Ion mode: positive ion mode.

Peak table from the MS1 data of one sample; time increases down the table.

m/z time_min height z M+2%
492.446 17.35 2.2e1 - -
197.977 17.35 2.1e1 - -
734.751 17.36 3.8e1 - -
510.499 17.36 3.4e1 - -
572.521 17.36 2.9e1 - -
530.467 17.36 1.8e1 - -
631.587 17.37 5.9e1 - -
144.986 17.37 4.7e1 - -
469.921 17.37 4.5e1 - -
478.430 17.37 2.0e1 - -
741.867 17.37 1.9e1 - -
1066.590 17.37 1.3e1 - -
694.683 17.38 5.6e1 - -
579.556 17.38 5.0e1 - -
586.533 17.38 4.4e1 - -
663.649 17.38 4.2e1 - -
560.513 17.38 4.0e1 - -
535.497 17.38 3.6e1 - -
508.485 17.38 3.0e1 - -
701.678 17.38 2.2e1 - -
639.549 17.38 2.2e1 - -
326.877 17.38 2.0e1 - -
480.455 17.38 1.7e1 - -
700.666 17.39 4.2e1 - -
129.987 17.39 3.9e1 - -
584.605 17.39 2.9e1 - -
705.693 17.39 2.9e1 - -
570.475 17.39 2.9e1 - -
556.580 17.39 2.6e1 - -
304.976 17.39 2.6e1 - -
112.092 17.39 2.1e1 - -
514.533 17.39 2.0e1 - -
527.524 17.39 1.9e1 - -
504.447 17.39 1.8e1 - -
642.590 17.39 5.2e1 - -
600.547 17.39 4.5e1 - -
684.639 17.39 4.2e1 - -
656.605 17.40 5.4e1 - -
548.517 17.40 5.2e1 1 -
565.542 17.40 4.9e1 - -
